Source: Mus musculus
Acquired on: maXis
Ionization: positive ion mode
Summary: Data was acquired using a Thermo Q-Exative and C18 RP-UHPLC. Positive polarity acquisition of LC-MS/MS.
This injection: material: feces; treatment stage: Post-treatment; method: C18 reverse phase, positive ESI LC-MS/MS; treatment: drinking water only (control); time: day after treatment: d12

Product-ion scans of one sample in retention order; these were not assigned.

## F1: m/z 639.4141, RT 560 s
Peak m/z,relative abundance
117.0884,3
313.1864,2
331.2017,2
375.2246,2
438.2735,2
447.2852,3
461.2874,3
505.3304,3
521.3247,2
635.9046,2
636.7222,2
637.1786,3
637.4113,2
639.4144,100

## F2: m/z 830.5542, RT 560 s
Peak m/z,relative abundance
99.0796,1
117.0881,2
233.1695,2
389.2472,1
447.2920,2
477.2973,1
505.3314,1
563.3682,2
593.3785,1
679.4507,1
767.4946,1
810.1846,1
810.8535,1
830.5547,100

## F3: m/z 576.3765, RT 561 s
Peak m/z,relative abundance
234.1697,9
313.1896,8
330.1974,7
331.2118,7
371.2374,10
431.2452,7
433.2369,9
447.2869,8
482.2938,7
504.3193,7
550.8387,7
563.3708,10
574.4048,8
576.3762,100

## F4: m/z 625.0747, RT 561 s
Peak m/z,relative abundance
108.0858,4
117.0885,5
133.0859,4
233.1714,4
313.1925,4
389.2462,6
447.2863,5
475.9883,7
540.0004,12
558.0108,8
622.0219,59
623.0250,28
623.3642,7
625.0721,100

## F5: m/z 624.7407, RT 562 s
Peak m/z,relative abundance
115.0736,4
117.0894,6
289.9359,3
377.2099,3
393.9662,3
413.9731,4
455.9847,4
475.9943,4
477.9849,5
539.9993,7
558.0121,6
622.0226,88
623.0248,15
624.7392,100

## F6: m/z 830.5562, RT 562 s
Peak m/z,relative abundance
115.0751,2
117.0865,2
172.1066,2
175.1308,1
233.1697,1
447.2823,2
477.3015,2
505.3269,2
810.1924,2
810.5219,2
811.1857,2
825.5482,1
827.5372,1
830.5554,100

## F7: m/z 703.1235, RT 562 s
Peak m/z,relative abundance
115.0735,2
133.0836,3
151.0803,2
177.1116,2
226.9475,2
313.1957,1
391.2330,1
410.2510,2
527.3066,1
637.4037,2
695.4481,1
700.4320,3
700.7744,1
703.1231,100

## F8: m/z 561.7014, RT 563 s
Peak m/z,relative abundance
184.8831,9
231.0533,7
260.1355,7
301.1578,7
389.2494,11
390.2547,11
437.2519,8
442.2458,7
449.2890,8
476.0261,7
532.2889,7
559.3670,10
559.4040,10
561.7014,100

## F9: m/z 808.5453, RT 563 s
Peak m/z,relative abundance
117.0895,2
175.1287,1
375.2285,1
389.2463,2
433.2727,2
491.3133,1
505.3285,1
549.3560,2
563.3735,1
749.4628,1
756.4825,1
766.1649,1
781.5185,1
808.5455,100

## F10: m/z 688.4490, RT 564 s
Peak m/z,relative abundance
133.0871,2
177.1114,1
197.1144,1
345.1976,2
380.2104,1
391.2249,1
395.7465,1
396.2424,2
490.3041,1
512.3196,1
579.3685,1
685.4226,1
685.7544,3
688.4504,100

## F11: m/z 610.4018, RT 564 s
Peak m/z,relative abundance
87.0431,2
117.0894,4
347.2027,2
351.2034,2
371.2297,2
377.2074,3
389.2467,3
391.2256,3
438.2788,2
447.2901,4
506.3359,2
565.3589,2
607.3895,2
610.4005,100

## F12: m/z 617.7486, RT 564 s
Peak m/z,relative abundance
175.1334,68
313.1909,47
319.1675,75
331.2078,78
389.2465,57
390.2549,55
403.2416,100
447.2868,60
461.2863,47
467.3090,48
490.3016,72
505.3295,68
615.0626,63
615.3911,64

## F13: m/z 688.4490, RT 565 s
Peak m/z,relative abundance
89.0586,2
99.0793,2
144.0736,1
391.2195,1
410.2503,2
419.2556,2
447.2793,1
505.3021,1
555.3542,1
681.4368,1
685.4266,4
685.7590,2
686.7856,1
688.4481,100

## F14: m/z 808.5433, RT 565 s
Peak m/z,relative abundance
175.1311,2
186.1245,1
313.1958,1
433.2747,1
447.2835,1
448.2882,1
505.3293,1
607.3943,1
621.4161,1
665.4325,1
679.4487,1
766.4976,1
805.1727,1
808.5450,100

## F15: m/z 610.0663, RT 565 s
Peak m/z,relative abundance
97.0648,1
108.0825,1
115.0727,2
157.1187,2
273.1881,1
381.2292,2
389.2460,2
410.2450,2
433.2634,1
447.2863,2
449.2666,2
505.3307,3
563.3721,2
610.0656,100

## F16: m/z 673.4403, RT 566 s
Peak m/z,relative abundance
115.0729,2
133.0844,3
417.2563,2
439.2690,2
463.2833,2
511.3239,2
535.3373,3
625.4026,3
670.7488,2
671.0836,2
671.4172,4
671.7515,2
671.9186,3
673.4377,100

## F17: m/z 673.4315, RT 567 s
Peak m/z,relative abundance
87.0427,2
157.1228,2
175.1282,2
177.1075,2
255.1519,2
388.2372,2
419.2492,2
446.2748,2
449.2635,2
670.7408,3
671.0707,2
671.4095,2
671.9167,5
673.4309,100

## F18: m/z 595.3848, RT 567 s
Peak m/z,relative abundance
108.0808,2
117.0882,3
175.1278,3
313.1913,3
375.2295,2
389.2453,5
417.2545,2
446.2760,4
447.2832,2
449.2686,2
503.3035,2
579.3586,3
591.8742,2
595.3839,100

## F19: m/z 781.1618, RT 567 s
Peak m/z,relative abundance
99.0788,5
117.0876,8
157.0991,4
157.1173,5
389.2423,9
447.2836,9
448.2872,4
505.3211,10
563.3634,10
621.4058,6
679.4468,8
727.1205,4
737.4783,5
781.1620,100

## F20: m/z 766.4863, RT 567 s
Peak m/z,relative abundance
87.0435,3
99.0785,3
108.0822,3
115.0728,3
117.0877,5
157.1200,3
177.1064,3
233.1686,3
439.2617,3
707.1216,3
712.1077,3
712.4516,3
763.7985,3
766.4882,100

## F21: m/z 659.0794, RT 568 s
Peak m/z,relative abundance
361.1719,1
366.2193,2
389.2365,2
391.2168,2
403.2119,2
447.2723,2
461.2555,2
463.2675,2
482.2897,2
505.3128,1
621.3853,2
656.0565,2
656.3831,4
659.0784,100

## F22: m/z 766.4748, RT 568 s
Peak m/z,relative abundance
87.0400,3
108.0794,3
115.0684,2
117.0868,4
157.1133,3
175.1273,4
233.1620,3
367.2545,2
497.2874,2
593.3577,2
697.4055,2
707.4517,2
763.1151,2
766.4751,100

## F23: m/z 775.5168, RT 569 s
Peak m/z,relative abundance
115.0705,38
117.0867,47
175.1252,40
186.1171,29
233.1655,33
331.1962,35
389.2359,63
390.2398,30
447.2747,100
505.3136,72
563.3533,49
621.3952,62
679.4330,38
751.7964,30

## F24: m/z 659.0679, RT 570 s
Peak m/z,relative abundance
115.0695,2
133.0780,2
177.1009,1
233.1566,1
347.1809,2
389.2243,2
419.2386,1
433.2537,1
435.2324,2
447.2689,2
461.2668,2
621.3772,1
656.7256,1
659.0668,100

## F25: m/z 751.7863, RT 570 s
Peak m/z,relative abundance
99.0754,2
175.1204,2
188.0929,1
319.1514,2
519.2983,1
665.4012,1
681.4009,2
698.0724,2
711.4144,1
739.4497,1
748.1069,1
749.4305,1
750.1331,1
751.7870,100

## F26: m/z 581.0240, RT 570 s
Peak m/z,relative abundance
108.0769,2
115.0680,2
117.0823,2
371.2211,2
389.2293,6
405.2185,2
429.2553,2
447.2665,5
453.2722,2
505.3042,3
535.3153,2
563.3430,3
579.3147,4
581.0222,100

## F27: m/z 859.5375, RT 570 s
Peak m/z,relative abundance
99.0750,2
117.0835,2
157.1154,2
175.1220,1
233.1609,2
447.2637,1
477.2716,1
505.3099,1
535.3186,1
593.3505,1
621.3766,2
679.4221,2
767.4750,1
859.5377,100

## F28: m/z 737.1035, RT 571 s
Peak m/z,relative abundance
89.0559,2
99.0727,1
117.0810,3
133.0767,2
177.0994,1
205.1268,1
377.1808,1
507.2767,2
548.3177,1
690.3883,1
733.4308,1
734.4116,1
734.7469,2
737.1041,100

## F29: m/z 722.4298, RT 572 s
Peak m/z,relative abundance
133.0759,2
144.0636,2
175.1192,2
177.0975,2
367.2025,1
405.2144,2
461.2566,1
477.2707,2
673.3911,2
673.7328,3
719.4012,2
719.7412,2
720.0690,2
722.4286,100

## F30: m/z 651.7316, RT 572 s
Peak m/z,relative abundance
117.0833,73
233.1562,80
319.1497,68
363.1733,81
367.1947,74
389.2271,70
396.2122,86
421.2118,93
425.2338,87
447.2611,71
454.2467,100
629.3739,77
629.7027,68
649.8710,92

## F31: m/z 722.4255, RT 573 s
Peak m/z,relative abundance
99.0760,1
115.0679,1
133.0755,1
330.1767,1
377.1827,1
396.2069,1
424.2344,1
453.2495,1
493.2660,1
504.2819,1
674.3949,1
719.4069,1
720.3740,1
722.4255,100

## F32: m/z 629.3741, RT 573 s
Peak m/z,relative abundance
108.0773,3
117.0835,3
175.1167,4
261.1111,2
366.2052,2
389.2227,3
391.1980,2
409.2435,3
435.2211,2
447.2578,4
505.2985,3
626.6797,2
627.8574,10
629.3718,100

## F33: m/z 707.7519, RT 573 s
Peak m/z,relative abundance
117.0830,2
133.0755,2
333.1595,2
417.2292,2
419.2303,2
432.2350,2
493.2593,2
505.2890,2
658.7188,2
659.0636,3
704.7248,2
705.0648,2
705.3931,2
707.7497,100

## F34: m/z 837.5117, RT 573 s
Peak m/z,relative abundance
99.0744,2
117.0824,1
175.1184,2
215.1279,2
233.1577,1
375.2037,1
389.2205,2
447.2601,2
467.2735,1
665.3920,1
737.4454,1
814.8022,2
815.1325,2
837.5138,100

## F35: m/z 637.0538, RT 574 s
Peak m/z,relative abundance
133.0764,35
177.0997,37
319.1476,42
374.2024,31
377.1869,36
380.2152,33
389.2203,56
403.2182,36
432.2397,48
447.2600,100
461.2546,74
610.3551,32
621.3738,38
634.6939,46

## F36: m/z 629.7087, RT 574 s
Peak m/z,relative abundance
108.0781,1
115.0671,1
117.0823,1
133.0758,1
313.1698,1
389.2209,2
447.2606,3
448.2625,2
507.2921,1
563.3305,1
621.3786,1
627.8551,2
628.1113,5
629.7076,100

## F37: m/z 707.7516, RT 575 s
Peak m/z,relative abundance
117.0828,2
133.0772,1
144.0672,1
175.1216,1
371.2127,1
377.1870,1
424.7387,2
425.2267,1
439.2469,1
637.3663,1
651.3732,1
681.3858,1
704.7305,1
707.7518,100

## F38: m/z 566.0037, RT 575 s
Peak m/z,relative abundance
108.0801,4
158.9539,4
226.9379,3
273.1447,3
331.1850,3
375.2044,5
389.2247,4
447.2652,4
477.2623,3
491.2715,5
505.2860,3
538.3229,3
563.3362,3
566.0021,100

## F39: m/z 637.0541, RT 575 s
Peak m/z,relative abundance
115.0690,49
117.0825,53
319.1493,52
331.1824,49
389.2206,57
403.2173,80
432.7372,48
435.2230,53
447.2590,100
461.2584,52
505.2963,50
563.3350,53
615.0376,52
621.3673,50

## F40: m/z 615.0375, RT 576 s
Peak m/z,relative abundance
115.0679,1
157.1118,2
175.1186,2
197.1011,2
313.1757,2
371.2148,2
389.2236,4
391.2050,2
445.2460,2
446.2502,2
447.2613,3
505.3022,2
563.3371,2
615.0350,100

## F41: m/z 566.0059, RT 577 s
Peak m/z,relative abundance
217.0684,3
226.9308,5
389.2247,8
447.2636,4
448.2668,3
460.2554,3
505.3049,3
508.4350,3
549.3227,5
555.3055,3
563.1608,3
563.3353,4
564.3423,3
566.0064,100

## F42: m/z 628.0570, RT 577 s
Peak m/z,relative abundance
117.0826,90
175.1209,85
186.1080,49
233.1623,54
381.2052,70
389.2241,84
391.2045,49
447.2625,100
505.3005,49
563.3375,92
565.3162,52
621.3785,47
623.3558,83
624.7045,77

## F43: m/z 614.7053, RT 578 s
Peak m/z,relative abundance
99.0735,1
108.0794,1
117.0831,2
133.0782,1
175.1189,1
389.2287,3
405.2135,1
447.2636,2
448.2617,1
475.2666,1
505.2984,2
563.3392,2
579.3273,1
614.7045,100

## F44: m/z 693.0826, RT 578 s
Peak m/z,relative abundance
115.0680,1
117.0835,2
377.1897,1
389.2238,1
447.2623,1
468.2644,1
482.2817,1
519.2900,1
644.7198,1
679.4118,1
683.3740,1
690.9252,1
691.0824,1
693.0826,100

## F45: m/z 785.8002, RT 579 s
Peak m/z,relative abundance
115.0660,4
117.0855,2
144.0667,3
157.1119,2
175.1171,3
607.8369,2
731.7581,2
732.4308,3
741.7806,3
742.4306,2
755.4165,2
783.1004,2
783.4564,2
785.8017,100

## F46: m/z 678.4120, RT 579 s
Peak m/z,relative abundance
117.0847,2
133.0784,1
319.1582,1
391.2067,1
419.2338,1
435.2338,1
453.2630,1
463.2596,2
491.2829,2
521.2986,1
675.6429,2
675.8939,1
676.1430,1
678.4125,100

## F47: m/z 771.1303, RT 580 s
Peak m/z,relative abundance
117.0852,2
133.0787,2
391.2050,1
403.2190,1
439.2471,1
693.0875,1
707.4183,2
716.7651,2
722.1171,2
722.4227,3
722.7705,1
768.1072,2
768.9663,1
771.1298,100

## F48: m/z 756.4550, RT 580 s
Peak m/z,relative abundance
133.0769,2
151.0784,2
177.1003,1
359.2003,1
410.2419,2
490.2795,2
702.0857,2
702.4269,1
707.4250,2
707.7595,3
708.0981,2
736.7748,2
753.4296,2
756.4561,100

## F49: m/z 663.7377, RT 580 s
Peak m/z,relative abundance
108.0787,2
115.0682,2
255.1429,1
347.1811,2
361.1977,2
389.2297,1
395.2260,2
446.2530,2
482.2786,2
537.2930,2
609.3475,2
615.7042,2
661.0558,3
663.7366,100

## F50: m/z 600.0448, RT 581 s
Peak m/z,relative abundance
117.0860,2
147.0940,1
173.0728,1
361.2074,1
389.2314,2
405.2262,1
419.2433,2
424.2550,1
429.2625,1
447.2746,3
505.3134,1
506.3279,1
563.3483,2
600.0437,100

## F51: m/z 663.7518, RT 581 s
Peak m/z,relative abundance
108.0833,2
117.0865,2
133.0820,2
175.1227,2
233.1632,2
347.1886,1
377.1979,2
389.2398,2
417.2466,2
490.2974,2
505.3084,2
535.3154,2
621.4007,2
663.7498,100

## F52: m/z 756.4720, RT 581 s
Peak m/z,relative abundance
133.0822,1
144.0715,1
381.2199,1
419.2437,1
446.2552,2
483.2848,1
491.3004,1
505.7992,1
535.3199,1
702.4301,2
707.4404,2
708.1101,2
754.1075,1
756.4713,100

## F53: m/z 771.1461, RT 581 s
Peak m/z,relative abundance
115.0690,2
144.0692,2
177.1077,2
477.2821,3
505.3064,2
716.7687,2
717.4321,2
726.7814,2
727.1260,4
727.4484,2
727.7909,2
768.7360,2
768.9777,2
771.1462,100

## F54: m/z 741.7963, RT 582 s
Peak m/z,relative abundance
99.0762,2
108.0820,2
133.0795,1
177.1034,2
352.2086,1
417.2444,2
483.7872,1
541.3164,2
593.3648,1
692.7643,2
693.1030,4
693.4309,2
739.4683,2
741.7957,100

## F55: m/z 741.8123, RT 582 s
Peak m/z,relative abundance
115.0722,1
117.0906,1
133.0831,2
177.1082,2
331.1852,1
388.2358,1
435.2486,1
449.2652,1
692.7744,1
693.1117,2
693.4501,2
739.4502,1
739.7819,2
741.8124,100

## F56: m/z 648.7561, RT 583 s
Peak m/z,relative abundance
87.0429,2
99.0803,3
117.0895,3
157.1181,2
361.2148,2
395.2410,2
419.2511,2
433.2701,2
445.2697,2
447.2825,3
477.2986,2
505.3238,2
629.4000,2
648.7546,100

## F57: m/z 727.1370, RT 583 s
Peak m/z,relative abundance
117.0891,3
133.0833,2
405.2367,2
535.3301,2
678.1066,5
678.4362,3
678.7692,4
679.1151,3
679.4333,2
707.4498,2
723.4667,2
724.1126,2
724.7851,3
727.1370,100

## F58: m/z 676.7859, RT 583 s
Peak m/z,relative abundance
305.1510,47
313.1919,40
371.2306,50
389.2469,49
447.2849,72
448.2922,50
454.2691,44
483.2903,65
512.3177,42
563.3690,48
621.4050,72
673.0892,100
673.4274,69
673.7643,74

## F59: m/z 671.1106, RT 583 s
Peak m/z,relative abundance
117.0881,92
305.1513,58
363.1906,100
389.2404,60
409.2593,86
447.2802,92
454.2732,68
483.2941,84
512.3138,69
541.3400,53
648.7521,94
649.0867,78
649.4174,88
669.0850,53

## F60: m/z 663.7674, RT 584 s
Peak m/z,relative abundance
117.0902,1
133.0851,1
374.2204,1
389.2458,1
432.2630,1
433.2663,1
447.2860,1
490.3062,1
491.3064,1
505.3269,1
563.3664,1
577.3563,1
621.4139,1
663.7672,100

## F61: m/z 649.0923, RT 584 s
Peak m/z,relative abundance
115.0738,1
117.0888,2
175.1290,1
333.1820,1
389.2469,2
409.2579,1
424.2703,1
433.2704,2
447.2874,2
468.2847,1
505.3264,2
563.3708,1
607.3964,1
649.0911,100

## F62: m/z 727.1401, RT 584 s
Peak m/z,relative abundance
157.1203,1
177.1067,1
405.2349,1
417.2567,2
419.2567,1
468.2850,1
475.3007,1
551.3325,1
678.1093,1
678.4406,2
678.7766,1
679.4469,1
709.4568,1
727.1392,100

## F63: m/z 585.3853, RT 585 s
Peak m/z,relative abundance
117.0896,3
233.1730,2
273.1707,2
299.1362,2
313.1918,2
361.2155,2
375.2265,3
380.2502,2
387.2291,2
389.2496,2
447.2871,4
459.2812,1
583.8739,2
585.3842,100

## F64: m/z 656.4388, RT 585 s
Peak m/z,relative abundance
117.0895,52
151.0811,52
175.1302,51
319.1683,56
377.2075,84
389.2448,56
403.2431,52
432.2609,100
433.2643,61
435.2495,72
438.2850,55
447.2862,83
505.3257,55
634.0832,67

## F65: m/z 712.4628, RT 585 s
Peak m/z,relative abundance
108.0840,2
177.1108,2
347.1970,2
395.2429,2
432.2604,2
439.2690,2
490.3064,1
535.3297,2
663.7605,2
664.1014,4
664.4297,2
709.4496,2
710.2185,2
712.4617,100

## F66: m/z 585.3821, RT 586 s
Peak m/z,relative abundance
99.0815,2
357.2144,1
375.2303,1
389.2435,2
402.2502,1
433.2715,1
447.2799,5
451.7841,1
505.3248,2
549.3516,1
563.3638,2
574.3615,1
583.8652,1
585.3826,100

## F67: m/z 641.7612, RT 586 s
Peak m/z,relative abundance
117.0890,85
352.2049,53
380.2375,72
388.2317,55
389.2423,94
391.2211,75
409.2595,53
410.2488,50
439.2704,76
447.2848,100
449.2659,49
468.2908,98
496.3093,58
497.3098,72

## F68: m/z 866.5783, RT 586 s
Peak m/z,relative abundance
389.2410,3
491.3073,1
550.3466,1
563.3643,1
621.4025,1
665.4342,1
741.4709,1
790.1739,2
790.4911,1
819.5230,2
819.8625,2
820.5253,1
820.8688,2
866.5789,100

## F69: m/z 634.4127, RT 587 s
Peak m/z,relative abundance
117.0887,2
331.1987,2
347.1967,1
388.2301,2
447.2850,2
463.2754,2
475.2913,1
504.3109,1
505.3222,2
563.3611,2
621.3999,1
631.6436,2
631.8940,2
634.4116,100

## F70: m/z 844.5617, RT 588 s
Peak m/z,relative abundance
117.0895,2
186.1193,2
331.1992,2
389.2415,2
447.2805,2
505.3207,2
621.4022,3
679.4456,1
680.4489,1
790.1674,2
790.5065,2
790.8446,2
791.1683,2
844.5632,100

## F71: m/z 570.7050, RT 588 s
Peak m/z,relative abundance
108.0834,2
117.0905,2
255.1480,1
313.1940,2
371.2320,3
380.2368,2
389.2402,3
390.2441,1
409.7533,1
447.2840,4
505.3203,2
525.3449,1
563.3620,3
570.7044,100

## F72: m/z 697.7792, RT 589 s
Peak m/z,relative abundance
87.0416,1
117.0884,2
133.0818,1
177.1073,1
319.1624,1
361.2092,1
366.2175,1
419.2521,2
433.2645,1
463.2732,2
649.0808,1
649.7474,1
681.4210,1
697.7808,100

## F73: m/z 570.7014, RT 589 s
Peak m/z,relative abundance
184.8861,1
233.1650,1
331.1982,3
351.2133,2
385.1962,1
389.2404,3
409.2527,2
438.2683,3
447.2791,3
448.2805,1
505.3132,3
506.3227,1
563.3623,2
570.7017,100

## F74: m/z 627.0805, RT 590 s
Peak m/z,relative abundance
117.0872,63
175.1256,47
313.1878,51
388.2305,48
389.2432,100
405.2335,49
409.2548,52
417.2499,79
446.2717,77
447.2801,96
475.2903,83
496.3187,44
504.3111,46
505.3177,56

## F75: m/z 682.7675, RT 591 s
Peak m/z,relative abundance
99.0771,1
108.0820,1
115.0709,1
175.1291,2
347.1893,1
366.2162,1
389.2431,1
447.2729,2
477.2944,1
533.3221,1
634.4062,4
634.7437,2
679.9139,1
682.7678,100

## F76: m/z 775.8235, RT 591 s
Peak m/z,relative abundance
99.0786,1
133.0807,2
349.1714,2
437.2177,1
440.2530,2
468.2783,2
505.3093,1
697.4174,2
712.1135,2
721.7781,2
726.7900,2
727.4565,4
753.4777,1
775.8231,100

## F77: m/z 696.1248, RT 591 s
Peak m/z,relative abundance
99.0757,55
117.0875,76
133.0814,78
389.2374,52
409.2521,76
447.2779,65
505.3168,81
563.3604,60
621.3951,63
653.3928,88
679.4366,90
692.4281,78
692.7717,83
693.1056,100

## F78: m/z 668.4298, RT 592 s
Peak m/z,relative abundance
115.0732,1
117.0874,2
133.0802,2
157.1158,2
175.1268,2
366.2126,2
375.2231,2
387.2253,2
389.2376,2
391.2196,2
447.2765,1
477.2907,2
620.3898,2
668.4279,100

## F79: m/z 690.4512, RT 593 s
Peak m/z,relative abundance
117.0864,72
363.1875,83
380.2340,94
389.2367,83
396.2277,85
425.2488,98
447.2797,83
454.2700,92
483.2889,65
505.3182,92
570.3466,76
668.0925,100
668.4250,64
668.7565,82

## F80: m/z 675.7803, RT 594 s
Peak m/z,relative abundance
117.0878,66
133.0818,46
319.1612,49
374.2152,52
377.2024,61
380.2334,54
403.2376,58
429.2726,52
432.2573,57
447.2812,67
461.2785,100
468.2921,55
490.2975,56
519.3178,56

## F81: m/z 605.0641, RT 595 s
Peak m/z,relative abundance
99.0786,1
117.0884,3
331.2034,1
375.2279,1
380.2429,1
389.2444,2
431.2677,1
433.2707,1
447.2805,3
460.2876,1
505.3249,2
549.3550,2
563.3566,2
605.0638,100

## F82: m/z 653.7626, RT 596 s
Peak m/z,relative abundance
108.0842,1
115.0742,2
117.0888,2
175.1290,2
233.1717,2
389.2454,2
405.2395,1
417.2563,2
446.2769,1
447.2855,2
505.3279,1
621.4070,1
651.4193,1
653.7614,100

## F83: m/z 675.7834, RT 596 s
Peak m/z,relative abundance
117.0880,58
186.1201,60
374.2175,71
377.2090,64
389.2425,61
403.2403,58
409.2609,69
432.2650,80
461.2824,100
490.3066,60
519.3263,77
653.4271,62
653.7596,59
654.0903,73

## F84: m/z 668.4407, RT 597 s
Peak m/z,relative abundance
115.0726,1
177.1094,1
331.2029,1
333.1822,1
373.2369,1
389.2464,1
410.2486,1
447.2862,1
449.2694,1
505.3289,1
563.3708,1
621.4072,1
623.3881,1
668.4406,100

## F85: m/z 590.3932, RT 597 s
Peak m/z,relative abundance
117.0886,2
313.1968,2
331.2045,1
342.2133,2
380.2388,2
389.2455,2
433.2672,1
438.2802,2
447.2870,3
467.3009,1
503.3158,1
505.3286,3
563.3673,2
590.3915,100

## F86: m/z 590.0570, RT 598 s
Peak m/z,relative abundance
117.0893,1
175.1293,1
313.1902,1
331.2024,1
389.2455,2
438.2801,1
438.7775,1
447.2831,3
503.3153,1
505.3265,1
506.3293,2
563.3630,3
564.3683,1
590.0551,100

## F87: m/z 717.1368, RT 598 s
Peak m/z,relative abundance
133.0848,1
233.1681,1
347.2003,1
373.2225,1
391.2242,1
419.2567,1
446.2807,1
482.3102,1
526.3301,1
668.1088,2
668.4332,2
668.7749,2
669.4357,1
717.1373,100

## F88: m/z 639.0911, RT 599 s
Peak m/z,relative abundance
108.0843,2
115.0719,2
117.0897,3
157.1191,2
366.2263,2
389.2435,3
447.2834,3
477.3002,2
482.3016,2
505.3263,3
563.3663,3
593.3752,2
621.4107,2
639.0881,100

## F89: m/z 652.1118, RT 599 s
Peak m/z,relative abundance
117.0898,71
233.1716,46
347.1959,45
380.2401,46
388.2374,46
389.2448,95
405.2397,46
417.2553,100
446.2787,87
447.2858,84
505.3260,82
533.8439,47
621.4121,70
649.4191,51

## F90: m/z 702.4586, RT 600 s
Peak m/z,relative abundance
115.0735,1
117.0887,1
175.1295,1
361.2142,1
419.2557,1
447.2826,2
468.2831,1
491.3095,1
653.4200,2
653.7565,2
654.0943,2
683.1071,1
699.7105,1
702.4591,100

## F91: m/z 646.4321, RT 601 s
Peak m/z,relative abundance
117.0895,71
175.1305,55
359.2120,62
380.2400,54
388.2348,62
389.2452,77
405.2346,81
409.2589,100
417.2577,87
438.2816,67
446.2723,79
447.2865,55
467.2982,63
475.2981,56
